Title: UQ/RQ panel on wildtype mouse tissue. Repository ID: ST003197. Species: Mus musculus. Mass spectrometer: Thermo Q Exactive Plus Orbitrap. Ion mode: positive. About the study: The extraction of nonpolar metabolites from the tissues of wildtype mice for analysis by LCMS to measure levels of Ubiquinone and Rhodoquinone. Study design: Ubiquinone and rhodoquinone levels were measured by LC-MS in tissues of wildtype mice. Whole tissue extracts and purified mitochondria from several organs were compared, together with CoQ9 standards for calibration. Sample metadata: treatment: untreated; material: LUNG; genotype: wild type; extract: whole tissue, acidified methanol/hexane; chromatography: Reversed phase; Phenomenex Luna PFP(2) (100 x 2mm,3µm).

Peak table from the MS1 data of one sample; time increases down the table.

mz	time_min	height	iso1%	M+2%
851.563	5.36	3.0e4	-	-
974.735	5.36	2.9e4	-	-
849.588	5.36	2.7e4	-	-
763.502	5.36	2.6e4	-	-
816.686	5.36	2.5e4	-	-
674.489	5.36	2.5e4	-	-
873.731	5.36	2.4e4	-	-
722.488	5.37	4.4e4	-	-
746.537	5.37	3.3e4	-	-
608.644	5.38	5.3e4	-	-
639.661	5.38	3.8e4	22	-
915.758	5.39	5.3e4	-	-
973.739	5.39	5.0e4	-	-
727.410	5.39	4.7e4	-	-
754.579	5.39	4.0e4	-	-
755.566	5.39	3.6e4	-	-
849.603	5.39	3.0e4	-	-
783.577	5.39	2.5e4	-	-
743.423	5.40	6.3e4	-	-
801.460	5.40	6.1e4	-	-
861.649	5.40	4.9e4	-	-
865.768	5.40	4.7e4	-	-
837.581	5.40	4.6e4	-	-
743.545	5.40	3.9e4	-	-
744.554	5.40	3.7e4	-	-
787.585	5.40	3.6e4	-	-
745.540	5.40	3.6e4	-	-
963.730	5.40	3.5e4	-	-
761.579	5.40	2.9e4	-	-
694.463	5.40	2.7e4	-	-
809.550	5.40	2.6e4	-	-
979.691	5.40	2.6e4	-	-
875.641	5.40	2.5e4	-	-
703.516	5.40	2.4e4	-	-
721.595	5.41	6.2e4	-	-
993.676	5.41	5.5e4	-	-
629.608	5.41	4.9e4	-	-
723.468	5.41	4.2e4	-	-
955.722	5.41	3.8e4	58	-
977.709	5.41	3.6e4	58	-
765.516	5.41	3.3e4	-	-
600.464	5.41	3.2e4	-	-
846.623	5.41	3.2e4	-	-
845.623	5.41	3.1e4	-	-
602.598	5.41	3.0e4	23	-
797.658	5.41	2.5e4	-	-
821.589	5.41	2.4e4	-	-
617.596	5.41	2.3e4	-	-
699.603	5.42	6.4e4	49	-
905.652	5.42	6.3e4	-	-
801.596	5.42	5.1e4	-	-
889.601	5.42	3.4e4	-	-
749.525	5.42	3.2e4	-	-
972.761	5.42	3.2e4	-	-
605.617	5.42	2.9e4	-	-
810.562	5.42	2.8e4	-	-
756.562	5.42	2.7e4	-	-
771.606	5.42	2.4e4	-	-
750.510	5.42	2.4e4	-	-
829.591	5.42	2.3e4	-	-
903.583	5.43	3.3e4	-	-
807.533	5.43	2.7e4	-	-
733.549	5.43	2.5e4	-	-
650.452	5.43	2.5e4	-	-
926.712	5.44	5.8e4	-	-
946.748	5.44	3.9e4	-	-
879.753	5.44	3.3e4	-	-
763.510	5.44	2.9e4	-	-
661.461	5.44	2.8e4	-	-
949.701	5.45	5.7e4	83	-
900.675	5.45	5.3e4	-	-
953.716	5.45	4.9e4	-	-
904.796	5.45	3.7e4	-	-
764.516	5.45	2.9e4	-	-
633.448	5.45	2.7e4	-	-
853.596	5.45	2.5e4	-	-
878.766	5.46	5.0e4	-	-
667.403	5.46	2.9e4	-	-
831.626	5.46	2.4e4	-	-
981.682	5.46	2.3e4	-	-
852.755	5.48	3.0e4	-	-
650.428	5.48	2.3e4	-	-
777.570	5.49	2.7e4	-	-
666.458	5.49	2.6e4	-	-
881.685	5.50	6.3e4	-	-
876.788	5.50	4.0e4	-	-
775.435	5.51	6.1e4	-	-
812.648	5.51	5.2e4	-	-
839.651	5.51	4.3e4	-	-
838.635	5.51	4.0e4	-	-
834.572	5.51	3.6e4	-	-
833.574	5.52	5.7e4	53	-
813.649	5.52	4.8e4	-	-
875.771	5.52	2.3e4	-	-
811.629	5.53	5.5e4	-	-
847.676	5.53	4.7e4	-	-
816.717	5.53	3.2e4	-	-
848.665	5.53	2.8e4	-	-
790.705	5.53	2.4e4	-	-
830.629	5.53	2.3e4	-	-
843.735	5.54	5.2e4	48	-
600.474	5.54	2.6e4	-	-
877.758	5.54	2.4e4	-	-
867.779	5.56	6.8e4	-	-
882.675	5.56	5.8e4	-	-
753.511	5.56	3.9e4	-	-
849.775	5.56	3.2e4	-	-
851.587	5.56	3.1e4	41	-
605.622	5.56	2.6e4	-	-
716.558	5.56	2.4e4	-	-
865.668	5.57	6.8e4	-	-
785.601	5.57	6.2e4	78	-
837.617	5.57	5.0e4	-	-
991.716	5.57	4.8e4	-	-
856.651	5.57	4.2e4	-	-
778.568	5.57	3.5e4	-	-
970.793	5.57	3.4e4	-	-
975.736	5.57	3.2e4	58	-
666.446	5.57	3.1e4	-	-
992.704	5.57	2.9e4	-	-
769.628	5.57	2.8e4	-	-
622.657	5.57	2.7e4	29	-
684.387	5.57	2.6e4	-	-
672.519	5.57	2.6e4	-	-
755.570	5.57	2.6e4	-	-
733.554	5.57	2.4e4	-	-
646.639	5.58	5.3e4	-	-
734.572	5.58	5.2e4	-	-
811.615	5.58	4.9e4	-	-
801.619	5.58	4.8e4	-	-
953.710	5.58	4.7e4	-	-
944.729	5.58	4.3e4	-	-
902.681	5.58	4.3e4	-	-
764.526	5.58	3.5e4	-	-
840.662	5.58	3.4e4	-	-
930.704	5.58	3.4e4	-	-
761.599	5.58	3.2e4	-	-
627.404	5.58	3.0e4	-	-
830.641	5.58	3.0e4	-	-
809.537	5.58	2.8e4	-	-
719.478	5.58	2.8e4	-	-
704.515	5.58	2.5e4	-	-
631.543	5.58	2.5e4	-	-
788.634	5.58	2.5e4	-	-
979.698	5.58	2.3e4	67	-
766.522	5.59	3.6e4	-	-
839.675	5.60	6.4e4	-	-
845.747	5.60	6.1e4	68	-
855.648	5.60	5.9e4	-	-
966.689	5.60	3.8e4	-	-
857.638	5.60	3.8e4	-	-
787.601	5.60	3.6e4	-	-
802.600	5.60	3.3e4	-	-
803.597	5.60	3.0e4	-	-
665.661	5.60	2.8e4	-	-
859.545	5.60	2.7e4	-	-
647.652	5.60	2.7e4	-	-
853.584	5.60	2.4e4	-	-
601.528	5.61	6.5e4	-	-
664.649	5.61	5.8e4	-	-
653.665	5.61	5.7e4	17	-
968.683	5.61	5.6e4	-	-
813.637	5.61	3.7e4	-	-
969.702	5.61	3.5e4	-	-
666.455	5.61	2.6e4	-	-
918.680	5.61	2.4e4	-	-
739.504	5.61	2.3e4	-	-
606.537	5.62	2.4e4	-	-
796.538	5.63	5.0e4	-	-
647.461	5.63	4.8e4	58	-
759.586	5.63	4.7e4	-	-
837.591	5.63	4.3e4	-	-
901.674	5.63	3.6e4	-	-
765.511	5.63	3.2e4	-	-
758.595	5.63	3.2e4	-	-
645.455	5.63	3.0e4	-	-
602.607	5.63	2.9e4	-	-
859.539	5.63	2.8e4	-	-
681.503	5.63	2.8e4	-	-
833.415	5.63	2.7e4	-	-
767.482	5.63	2.7e4	-	-
903.617	5.63	2.5e4	-	-
807.550	5.63	2.3e4	-	-
916.671	5.64	4.2e4	-	-
917.815	5.65	3.7e4	-	-
777.568	5.65	2.7e4	-	-
672.537	5.65	2.5e4	-	-
602.598	5.66	2.5e4	-	-
736.547	5.69	6.6e4	-	-
616.601	5.70	4.0e4	-	-
950.661	5.70	3.7e4	-	-
644.494	5.70	3.3e4	-	-
795.532	5.70	3.2e4	-	-
813.623	5.70	3.2e4	-	-
750.522	5.70	2.8e4	-	-
614.481	5.70	2.7e4	-	-
617.502	5.70	2.5e4	-	-
849.588	5.70	2.5e4	-	-
830.613	5.70	2.3e4	-	-
918.819	5.71	5.0e4	-	-
